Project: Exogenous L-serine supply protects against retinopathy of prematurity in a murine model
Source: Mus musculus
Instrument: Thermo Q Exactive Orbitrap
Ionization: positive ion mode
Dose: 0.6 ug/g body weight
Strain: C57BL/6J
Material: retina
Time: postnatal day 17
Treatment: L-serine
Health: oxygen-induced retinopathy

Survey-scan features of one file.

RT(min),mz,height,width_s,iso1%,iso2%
7.89,284.0980,2.6e4,15,-,-
7.91,206.1015,5.1e4,10,-,-
7.91,372.0351,4.0e4,17,-,-
7.93,575.1234,2.7e5,14,-,-
7.93,148.0599,1.3e5,15,-,-
7.93,201.0862,8.1e4,17,-,-
7.93,190.0896,8.0e4,16,-,-
7.93,128.0705,6.7e4,89,-,-
7.93,400.1814,5.8e4,11,16,-
7.93,380.1301,4.7e4,13,-,-
7.93,479.1487,4.1e4,7,-,-
7.95,103.9554,1.2e5,12,-,-
7.95,242.1125,3.9e4,16,-,-
7.95,192.0495,3.1e4,30,-,-
7.95,292.0660,2.9e4,28,-,-
7.95,259.1027,2.6e4,12,-,-
7.98,194.0474,1.1e5,21,-,-
7.98,313.0507,3.0e4,24,-,-
8.00,86.1111,9.5e4,9,-,-
8.02,138.1153,2.1e5,13,-,-
8.02,106.0500,8.7e4,13,-,-
8.02,139.1480,5.3e4,16,-,-
8.02,91.1136,2.9e4,12,-,-
8.04,133.0987,1.6e5,14,6,-
8.04,176.0651,4.6e4,13,-,-
8.04,210.0784,4.2e4,14,-,-
8.04,146.0265,2.8e4,16,-,-
8.04,235.0494,2.6e4,13,-,-
8.07,211.0681,2.0e5,16,7,-
8.07,172.0597,2.0e5,17,-,-
8.07,153.0402,1.0e5,14,-,-
8.07,91.1072,6.8e4,13,-,-
8.07,230.1378,6.3e4,14,-,-
8.07,138.1215,6.2e4,13,-,-
8.07,227.0419,5.3e4,14,-,-
8.07,175.0220,3.6e4,11,-,-
8.09,132.0738,2.0e5,13,-,-
8.09,159.0272,1.4e5,17,-,-
8.09,274.1637,1.2e5,18,15,-
8.09,86.0820,8.9e4,16,-,-
8.09,129.0657,7.9e4,18,-,-
8.09,149.0230,6.7e4,88,-,-
8.09,147.0759,3.2e4,30,-,-
8.09,92.0944,2.7e4,13,-,-
8.11,269.1233,1.3e5,17,-,-
8.11,217.0675,1.2e5,14,13,-
8.11,138.0544,6.9e4,15,-,-
8.11,171.0758,5.7e4,17,-,-
8.11,205.0811,5.4e4,16,-,-
8.11,227.0628,4.6e4,10,-,-
8.11,144.9497,4.5e4,16,-,-
8.11,151.0974,3.2e4,14,-,-
8.11,419.3143,2.8e4,59,-,-
8.15,70.0657,6.3e4,17,-,-
8.15,209.0177,3.1e4,15,-,-
8.17,145.0130,4.4e4,20,-,-
8.17,123.0844,3.5e4,26,-,-
8.19,112.9999,1.3e5,17,-,-
8.19,148.0963,1.2e5,15,-,-
8.19,229.0494,8.6e4,18,-,-
8.19,187.0359,5.9e4,14,-,-
8.19,786.1632,3.7e4,15,-,-
8.19,239.0003,3.7e4,17,-,-
8.19,190.0501,3.1e4,16,-,-
8.21,218.1957,1.3e5,14,12,-
8.21,121.9661,1.1e5,48,-,-
8.21,130.9663,7.1e4,49,-,-
8.21,401.2495,2.6e4,16,-,-
8.24,97.0763,3.1e5,6,-,-
8.24,110.0714,2.9e5,6,-,-
8.24,111.0918,2.8e5,6,-,-
8.24,112.0870,2.2e5,6,-,-
8.24,100.1123,1.9e5,6,-,-
8.24,122.0712,1.6e5,6,-,-
8.24,83.0608,1.4e5,7,-,-
8.24,137.0171,1.3e5,7,-,-
8.24,218.0808,1.1e5,14,-,-
8.24,140.0815,1.1e5,6,-,-
8.24,125.0821,1.1e5,6,-,-
8.24,151.0974,9.8e4,6,-,-
8.24,141.1382,9.3e4,6,-,-
8.24,126.0661,8.0e4,6,-,-
8.24,102.1280,6.6e4,82,-,-
8.24,152.0814,5.9e4,13,-,-
8.24,96.0811,5.9e4,9,-,-
8.24,111.0554,5.9e4,7,-,-
8.24,85.0765,5.8e4,7,-,-
8.24,109.0762,5.4e4,8,-,-
8.24,149.0817,5.4e4,8,-,-
8.24,84.0560,5.4e4,6,-,-
8.24,113.0710,5.1e4,6,-,-
8.24,166.0968,4.9e4,18,-,-
8.24,165.1129,4.7e4,6,-,-
8.24,127.0864,4.4e4,43,-,-
8.24,138.0657,4.4e4,7,-,-
8.24,156.0763,4.3e4,7,-,-
8.24,100.0508,3.7e4,7,-,-
8.24,123.0664,3.5e4,6,-,-
8.24,148.0865,3.3e4,5,-,-
8.24,220.1171,3.1e4,10,-,-
8.26,218.1971,1.5e5,11,11,-
8.26,144.1016,7.0e4,18,-,-
8.26,159.0647,4.7e4,16,-,-
8.26,117.0568,4.2e4,6,-,-
8.26,269.1060,3.7e4,28,-,-
8.29,198.0866,3.2e5,15,9,-
8.29,295.1276,1.2e5,13,-,-
8.29,318.1900,8.4e4,16,20,-
8.29,145.0834,6.4e4,7,-,-
8.29,225.0971,4.0e4,15,-,-
8.29,139.0175,3.3e4,33,-,-
8.29,234.9173,3.0e4,48,-,-
8.29,281.0473,3.0e4,26,-,-
8.29,265.0338,2.7e4,19,-,-
8.31,162.0378,2.8e5,8,-,-
8.31,474.1803,7.8e4,14,-,-
8.31,219.1350,6.1e4,16,-,-
8.31,206.0392,5.9e4,16,-,-
8.31,100.6469,2.6e4,18,-,-
8.34,130.0648,1.6e5,7,-,-
8.34,188.0367,7.1e4,31,-,-
8.34,157.0757,6.7e4,11,-,-
8.34,219.0755,4.4e4,6,-,-
8.34,175.0860,3.7e4,9,-,-
8.34,126.0770,3.3e4,7,-,-
8.36,117.0572,1.4e5,7,-,-
8.36,147.9832,1.0e5,48,-,-
8.36,430.1557,7.7e4,15,-,-
8.36,84.0591,6.1e4,8,-,-
8.36,231.1694,5.1e4,15,-,-
8.36,84.6895,3.0e4,28,-,-
8.38,184.0575,1.6e5,17,-,-
8.38,130.0760,8.2e4,11,-,-
8.38,137.0751,6.8e4,12,-,-
8.38,123.9643,5.6e4,49,-,-
8.38,116.0928,3.9e4,9,-,-
8.38,240.0525,3.3e4,16,-,-
8.38,88.4586,2.9e4,9,-,-
8.38,145.0804,2.6e4,12,-,-
8.40,144.0652,2.3e5,16,-,-
8.40,143.0726,2.1e5,13,-,-
8.40,91.0546,1.9e5,16,8,-
8.40,171.1486,1.8e5,302,-,-
8.40,103.9554,1.4e5,32,-,-
8.40,99.0443,1.3e5,13,-,-
8.40,206.0939,1.3e5,13,10,-
8.40,115.0543,1.2e5,13,-,-
8.40,249.0600,1.2e5,15,-,-
8.40,189.0670,9.7e4,10,17,-
8.40,245.1486,7.2e4,19,-,-
8.40,95.0131,5.8e4,14,-,-
8.40,117.0698,4.8e4,8,-,-
8.40,221.0911,4.5e4,12,-,-
8.40,89.0552,3.9e4,16,-,-
8.40,324.8444,3.6e4,29,-,-
8.40,372.1574,3.5e4,5,-,-
8.40,78.3579,3.4e4,12,-,-
8.40,88.4590,2.8e4,14,-,-
8.40,194.8854,2.8e4,50,-,-
8.40,133.9966,2.7e4,14,-,-
8.40,192.8872,2.6e4,46,-,-
8.42,409.1856,2.5e5,11,23,-
8.42,261.1435,2.1e5,11,11,-
8.42,117.0573,1.8e5,8,-,-
8.42,142.0648,1.5e5,14,-,-
8.42,201.0864,5.6e4,8,-,-
8.42,98.0603,5.2e4,14,-,-
8.42,283.0734,5.1e4,15,-,-
8.42,218.1128,4.1e4,9,-,-
8.42,126.0218,3.1e4,24,-,-
8.42,131.0467,2.9e4,10,-,-
8.42,366.9686,2.5e4,10,-,-
8.44,276.1795,3.1e5,15,13,-
8.44,163.0726,1.5e5,13,-,-
8.44,160.0753,1.0e5,14,-,-
8.44,132.0738,8.1e4,8,-,-
8.44,86.0822,7.2e4,6,-,-
8.44,84.6890,3.8e4,16,-,-
8.44,291.0998,3.1e4,14,-,-
8.44,136.0633,2.7e4,14,-,-
8.44,283.1254,2.6e4,12,-,-
8.44,74.0868,2.5e4,5,-,-
8.46,168.0894,2.0e5,14,-,-
8.46,188.1157,1.7e5,10,12,-
8.46,205.1485,9.5e4,10,-,-
8.46,80.0500,9.0e4,20,-,-
8.46,152.0216,8.7e4,6,-,-
8.46,84.0586,7.5e4,13,-,-
8.46,79.0422,6.8e4,19,-,-
8.46,153.9987,5.2e4,19,-,-
8.46,132.9645,3.2e4,38,-,-
8.46,458.0919,2.7e4,9,-,-
8.46,88.0219,2.6e4,27,-,-
8.46,100.6471,2.6e4,31,-,-
8.46,684.0553,2.6e4,9,-,-
8.48,442.1183,1.0e5,14,14,-
8.48,86.1111,1.0e5,9,-,-
8.48,87.0938,7.5e4,8,-,-
8.48,105.9536,7.1e4,49,-,-
8.48,139.1480,4.6e4,9,-,-
